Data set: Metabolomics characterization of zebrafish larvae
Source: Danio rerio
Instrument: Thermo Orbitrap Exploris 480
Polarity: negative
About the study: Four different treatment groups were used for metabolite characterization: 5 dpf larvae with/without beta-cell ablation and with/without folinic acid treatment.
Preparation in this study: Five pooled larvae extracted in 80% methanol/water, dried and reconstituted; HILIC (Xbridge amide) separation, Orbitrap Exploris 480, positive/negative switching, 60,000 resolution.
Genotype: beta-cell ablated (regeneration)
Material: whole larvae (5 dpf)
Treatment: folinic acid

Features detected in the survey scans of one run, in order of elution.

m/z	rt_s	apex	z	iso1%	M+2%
165.023	370	1.1e5	-	-	-
334.134	370	1.0e5	-	-	-
359.125	370	1.0e5	-	-	-
237.044	370	8.9e4	-	-	-
764.514	370	8.9e4	-	-	-
168.060	371	5.2e5	1	7	-
539.250	371	2.1e5	1	36	-
212.050	371	1.6e5	-	-	-
209.104	371	9.8e4	-	-	-
352.154	371	8.0e4	-	-	-
264.107	372	4.0e5	-	-	-
537.234	372	3.3e5	1	33	-
215.997	372	3.1e5	-	-	-
353.162	372	2.6e5	-	-	-
457.268	372	2.1e5	-	-	-
286.090	372	2.1e5	-	-	-
219.101	372	2.0e5	-	-	-
321.109	372	1.8e5	-	-	-
281.099	372	1.8e5	-	-	-
242.187	372	1.7e5	-	-	-
404.138	372	1.7e5	-	-	-
328.151	372	1.5e5	-	-	-
865.579	372	1.5e5	-	-	-
364.118	372	1.4e5	-	-	-
201.088	372	1.4e5	-	-	-
266.104	372	1.3e5	-	-	-
445.136	372	1.1e5	-	-	-
436.146	372	1.0e5	-	-	-
300.040	372	1.0e5	-	-	-
241.999	372	8.0e4	-	-	-
410.131	372	7.4e4	-	-	-
232.065	372	6.9e4	-	-	-
263.104	372	6.9e4	-	-	-
211.109	372	6.6e4	-	-	-
392.120	372	6.5e4	-	-	-
316.080	372	6.3e4	-	-	-
328.069	372	6.2e4	-	-	-
789.527	372	5.7e4	-	-	-
318.029	372	5.4e5	-	-	-
295.140	372	3.6e5	1	17	-
226.124	372	3.6e5	-	-	-
205.035	372	3.6e5	-	-	-
88.040	372	3.1e5	-	-	-
200.986	372	2.5e5	-	-	-
221.067	372	2.3e5	-	-	-
446.238	372	1.9e5	-	-	-
146.082	372	1.7e5	-	-	-
244.100	372	1.6e5	-	-	-
328.056	372	1.3e5	-	-	-
230.135	372	1.2e5	-	-	-
276.091	372	1.2e5	-	-	-
316.121	372	1.1e5	-	-	-
333.634	372	9.6e4	-	-	-
225.121	372	9.4e4	-	-	-
266.009	372	8.5e4	-	-	-
153.099	372	7.4e4	-	-	-
404.120	372	7.4e4	-	-	-
159.066	372	7.4e4	-	-	-
339.166	372	7.0e4	-	-	-
92.048	372	6.5e4	-	-	-
565.200	373	5.2e5	-	-	-
341.037	373	4.5e5	-	-	-
167.079	373	3.3e5	-	-	-
212.023	373	3.2e5	-	-	-
284.125	373	3.0e5	-	-	-
236.035	373	2.8e5	-	-	-
362.084	373	2.2e5	-	-	-
251.113	373	2.1e5	-	-	-
385.572	373	2.0e5	-	-	-
379.172	373	2.0e5	-	-	-
207.087	373	2.0e5	-	-	-
316.043	373	1.9e5	-	-	-
627.375	373	1.9e5	1	44	-
180.082	373	1.5e5	-	-	-
575.227	373	1.4e5	-	-	-
414.077	373	1.2e5	-	-	-
305.019	373	1.2e5	-	-	-
314.056	373	1.1e5	-	-	-
385.070	373	1.1e5	-	-	-
237.055	373	1.0e5	-	-	-
197.003	373	9.4e4	-	-	-
414.138	373	8.9e4	-	-	-
403.088	373	7.5e4	-	-	-
231.018	373	6.9e4	-	-	-
217.072	373	6.6e4	-	-	-
483.222	373	6.6e4	-	-	-
175.061	373	6.0e4	-	-	-
372.107	373	5.5e4	-	-	-
164.072	373	5.3e4	-	-	-
403.162	374	4.4e5	1	22	-
152.996	374	4.1e5	-	-	-
287.125	374	3.2e5	-	-	-
446.015	374	2.9e5	-	-	-
328.045	374	2.8e5	-	-	-
278.070	374	2.7e5	-	-	-
154.044	374	2.7e5	-	-	-
198.034	374	2.5e5	-	-	-
216.999	374	2.5e5	-	-	-
290.034	374	2.3e5	-	-	-
282.084	374	2.3e5	-	-	-
174.077	374	2.2e5	-	-	-
538.116	374	1.9e5	-	-	-
77.015	374	1.9e5	-	-	-
187.073	374	1.9e5	-	-	-
156.006	374	1.8e5	-	-	-
209.012	374	1.5e5	-	-	-
455.131	374	1.4e5	-	-	-
214.029	374	1.3e5	-	-	-
551.111	374	1.3e5	-	-	-
231.099	374	1.2e5	-	-	-
196.029	374	1.1e5	-	-	-
288.099	374	1.0e5	-	-	-
154.062	374	1.0e5	-	-	-
215.056	374	9.1e4	-	-	-
86.523	374	9.0e4	-	-	-
266.070	374	8.5e4	-	-	-
185.082	374	8.1e4	-	-	-
161.009	374	7.4e4	-	-	-
287.143	374	6.4e4	-	-	-
487.217	374	6.3e4	-	-	-
615.307	374	5.7e4	-	-	-
529.128	374	5.6e5	1	13	-
102.020	374	5.6e5	-	-	-
145.014	374	4.7e5	-	-	-
116.035	374	3.7e5	-	-	-
147.030	374	3.1e5	-	-	-
75.009	374	2.7e5	-	-	-
163.061	374	2.6e5	-	-	-
169.081	374	2.5e5	-	-	-
211.001	374	2.3e5	-	-	-
342.060	374	2.1e5	-	-	-
137.036	374	2.1e5	-	-	-
154.966	374	2.1e5	-	-	-
216.018	374	1.9e5	-	-	-
130.051	374	1.6e5	-	-	-
159.030	374	1.5e5	-	-	-
588.143	374	1.4e5	-	-	-
267.074	374	1.3e5	-	-	-
702.259	374	1.3e5	-	-	-
144.006	374	1.2e5	-	-	-
176.056	374	1.0e5	-	-	-
144.067	374	1.0e5	-	-	-
550.116	374	9.5e4	-	-	-
74.025	374	9.3e4	-	-	-
96.960	374	8.0e4	-	-	-
261.109	374	7.7e4	-	-	-
195.089	374	6.1e4	-	-	-
264.035	374	6.1e4	-	-	-
251.041	374	5.5e4	-	-	-
111.009	375	4.3e5	-	-	-
215.104	375	4.2e5	-	-	-
538.202	375	3.6e5	-	-	-
387.053	375	3.5e5	-	-	-
165.005	375	3.3e5	-	-	-
96.020	375	3.1e5	-	-	-
171.030	375	2.9e5	-	-	-
365.071	375	2.8e5	-	-	-
178.026	375	2.1e5	-	-	-
544.128	375	1.9e5	-	-	-
391.139	375	1.7e5	-	-	-
93.021	375	1.6e5	-	-	-
316.069	375	1.4e5	-	-	-
163.025	375	1.4e5	-	-	-
293.081	375	1.3e5	-	-	-
142.051	375	1.2e5	-	-	-
171.041	375	1.2e5	-	-	-
242.078	375	1.1e5	-	-	-
446.097	375	9.8e4	-	-	-
302.212	375	9.6e4	-	-	-
302.136	375	7.1e4	-	-	-
397.246	375	6.7e4	-	-	-
457.115	375	6.3e4	-	-	-
485.069	375	6.3e4	-	-	-
304.138	375	6.3e4	-	-	-
144.030	375	5.7e4	-	-	-
180.981	375	5.5e4	-	-	-
85.030	376	4.5e5	-	-	-
217.083	376	4.1e5	-	-	-
95.025	376	3.0e5	-	-	-
179.056	376	2.8e5	-	-	-
300.193	376	2.8e5	-	-	-
199.072	376	2.8e5	-	-	-
167.061	376	1.9e5	-	-	-
340.224	376	1.7e5	-	-	-
194.049	376	1.6e5	-	-	-
192.052	376	1.3e5	-	-	-
225.088	376	1.2e5	-	-	-
134.036	376	1.2e5	-	-	-
370.120	376	1.2e5	-	-	-
189.040	376	1.1e5	-	-	-
318.062	376	1.1e5	-	-	-
203.964	376	1.0e5	-	-	-
265.119	376	9.7e4	-	-	-
166.013	376	9.2e4	-	-	-
138.020	376	8.9e4	-	-	-
317.231	376	8.7e4	-	-	-
147.019	376	8.4e4	-	-	-
202.091	376	8.0e4	-	-	-
196.073	376	7.8e4	-	-	-
327.075	376	7.3e4	-	-	-
236.060	376	7.3e4	-	-	-
414.236	376	7.2e4	-	-	-
190.054	376	7.1e4	-	-	-
162.023	376	7.1e4	-	-	-
180.067	376	6.5e4	-	-	-
332.147	376	6.1e4	-	-	-
364.089	376	5.9e4	-	-	-
373.078	376	4.6e5	-	-	-
259.013	376	4.2e5	-	-	-
261.028	376	2.9e5	-	-	-
247.112	376	2.8e5	-	-	-
297.090	376	2.6e5	-	-	-
180.053	376	2.2e5	-	-	-
625.359	376	1.3e5	-	-	-
326.054	376	1.0e5	-	-	-
314.208	376	8.3e4	-	-	-
234.124	376	7.9e4	-	-	-
506.262	376	7.7e4	-	-	-
255.089	376	7.6e4	-	-	-
259.083	376	6.4e4	-	-	-
429.091	376	6.3e4	-	-	-
245.971	376	6.1e4	-	-	-
482.254	376	6.0e4	-	-	-
193.035	376	5.6e4	-	-	-
244.015	377	5.3e5	-	-	-
343.123	377	4.4e5	-	-	-
199.038	377	2.6e5	-	-	-
221.093	377	2.5e5	-	-	-
317.126	377	2.1e5	-	-	-
279.135	377	2.1e5	-	-	-
250.058	377	1.8e5	-	-	-
474.236	377	1.2e5	-	-	-
286.177	377	1.1e5	-	-	-
342.119	377	1.1e5	-	-	-
330.203	377	9.8e4	-	-	-
350.109	377	9.3e4	-	-	-
185.003	377	7.5e4	-	-	-
394.103	377	6.7e4	-	-	-
481.246	377	6.6e4	-	-	-
266.115	377	6.0e4	-	-	-
117.019	378	5.5e5	-	-	-
720.897	378	5.3e5	2	74	-
251.104	378	2.8e5	-	-	-
385.246	378	1.9e5	1	20	-
119.026	378	1.4e5	-	-	-
108.030	378	8.4e4	-	-	-
255.020	378	6.8e4	-	-	-
734.913	378	6.6e4	-	-	-
215.140	378	2.9e5	-	-	-
96.970	378	2.3e5	-	-	-
227.961	378	1.9e5	-	-	-
134.049	378	1.8e5	-	-	-
292.130	378	1.0e5	-	-	-
257.078	378	9.5e4	-	-	-
227.168	378	8.7e4	-	-	-
177.050	378	8.2e4	-	-	-
261.125	378	5.8e4	-	-	-
219.081	378	5.6e4	-	-	-
728.895	379	1.3e5	2	94	-
388.091	379	1.2e5	-	-	-
195.061	379	1.2e5	-	-	-
320.062	379	1.2e5	-	-	-
316.188	379	9.2e4	-	-	-
160.043	379	9.0e4	-	-	-
290.115	379	6.6e4	-	-	-
242.034	380	4.4e5	-	-	-
210.104	380	2.8e5	-	-	-
200.024	380	2.3e5	-	-	-
256.109	380	1.6e5	-	-	-
253.110	380	1.3e5	-	-	-
272.057	380	1.2e5	-	-	-
887.952	380	8.8e4	-	-	-
272.162	380	5.1e5	1	13	-
287.052	380	1.4e5	-	-	-
229.083	380	1.4e5	-	-	-
308.139	380	1.0e5	-	-	-
326.209	380	5.3e4	-	-	-
247.094	381	3.6e5	1	11	-
387.134	381	3.3e5	1	13	-
252.074	381	3.0e5	1	13	-
92.035	381	1.4e5	-	-	-
887.449	382	9.4e4	1	56	-
401.183	382	8.3e4	-	-	-
304.034	382	6.6e4	-	-	-
89.024	382	6.2e5	-	-	-
85.004	382	6.2e5	-	-	-
103.022	382	3.8e5	-	-	-
339.075	382	2.1e5	-	-	-
206.093	382	1.9e5	-	-	-
136.892	382	1.3e5	-	-	-
240.993	382	1.3e5	-	-	-
278.115	382	9.3e4	-	-	-
75.036	382	9.3e4	-	-	-
325.060	383	3.0e5	1	8	-
296.152	383	6.8e4	-	-	-
260.104	384	5.9e5	1	15	-
405.104	384	4.3e5	1	22	-
161.046	384	3.6e5	-	-	-
441.080	384	3.6e5	1	22	34
305.081	384	2.5e5	1	14	-
189.020	384	1.7e5	-	-	-
341.054	384	8.4e4	-	-	-
307.049	384	7.3e4	-	-	-
281.114	384	6.5e4	-	-	-
119.026	385	4.1e5	-	-	-
287.036	385	8.5e4	-	-	-
178.991	385	6.9e4	-	-	-
73.030	385	6.3e4	-	-	-
427.256	385	5.6e4	-	-	-
231.135	385	4.0e5	1	11	-
297.090	385	2.1e5	-	-	-
357.086	385	1.4e5	-	-	-
223.002	385	1.2e5	-	-	-
221.958	385	1.1e5	-	-	-
527.144	385	1.0e5	1	23	-
281.029	385	7.6e4	-	-	-
218.964	385	6.5e4	-	-	-
280.031	385	6.2e4	-	-	-
261.041	385	6.2e4	-	-	-
201.125	386	4.7e5	1	11	-
264.051	386	1.6e5	-	-	-
319.097	386	1.3e5	-	-	-
235.109	386	1.1e5	-	-	-
283.069	386	1.1e5	-	-	-
219.955	386	9.3e4	-	-	-
374.081	386	9.1e4	-	-	-
502.156	386	8.8e4	-	-	-
203.036	386	6.7e4	-	-	-
280.085	387	2.1e5	-	-	-
212.149	387	6.6e4	-	-	-
203.067	387	3.3e5	1	14	-
173.057	387	9.0e4	-	-	-
223.028	389	8.6e4	-	-	-
389.114	389	5.6e4	-	-	-
275.075	389	5.4e4	-	-	-
89.024	389	5.9e5	-	-	-
134.895	389	3.2e5	-	-	-
132.868	389	1.3e5	-	-	-
134.865	390	9.0e4	-	-	-
346.089	391	6.1e5	1	16	3
276.078	391	5.0e5	-	-	-
187.072	391	4.3e5	1	9	-
196.090	391	1.9e5	-	-	-
300.135	391	1.5e5	-	-	-
271.087	391	1.1e5	-	-	-
281.095	392	3.2e5	-	-	-
274.950	392	1.6e5	-	-	-
169.995	392	9.2e4	-	-	-
187.010	392	6.1e4	-	-	-
312.076	392	5.7e4	-	-	-
295.049	393	2.4e5	1	10	-
115.004	393	2.1e5	-	-	-
160.044	393	1.8e5	-	-	-
125.900	393	9.5e4	-	-	-
294.064	393	7.2e4	-	-	-
180.082	393	5.6e4	-	-	-
211.002	393	5.4e4	-	-	-
174.017	393	5.7e5	-	-	-
117.019	393	3.8e5	-	-	-
151.040	393	2.1e5	-	-	-
271.106	393	2.1e5	-	-	-
123.902	393	1.9e5	-	-	-
301.092	393	7.5e4	-	-	-
266.089	393	6.9e4	-	-	-
186.019	393	6.9e4	-	-	-
323.073	393	6.9e4	-	-	-
312.056	393	6.5e4	-	-	-
367.052	393	5.5e4	-	-	-
142.999	394	4.1e5	1	7	-
290.945	394	3.6e5	-	-	-
133.016	394	3.3e5	1	8	-
226.012	394	2.4e5	-	-	-
254.015	394	2.2e5	-	-	-
376.122	394	1.8e5	-	-	-
218.030	394	1.3e5	-	-	-
244.130	394	9.4e4	-	-	-
228.009	394	7.7e4	-	-	-
190.036	394	5.5e4	-	-	-
387.113	395	4.2e5	1	21	-
217.119	395	1.3e5	-	-	-
258.071	395	1.1e5	-	-	-
758.208	395	6.5e4	-	-	-
355.162	395	1.9e5	1	18	-
236.005	395	6.9e4	-	-	-
300.077	395	5.8e4	-	-	-
89.024	396	5.5e5	-	-	-
127.001	396	2.0e5	-	-	-
152.124	396	1.2e5	-	-	-
202.066	396	6.4e4	-	-	-
233.093	397	1.2e5	-	-	-
111.009	397	1.0e5	-	-	-
210.088	398	3.8e5	1	9	-
273.109	398	3.7e5	1	13	-
358.119	398	7.9e4	-	-	-
159.030	398	5.8e4	-	-	-
400.115	398	5.7e4	-	-	-
96.020	399	6.1e4	-	-	-
139.026	399	3.2e5	-	-	-
271.070	399	1.2e5	-	-	-
173.057	399	1.2e5	-	-	-
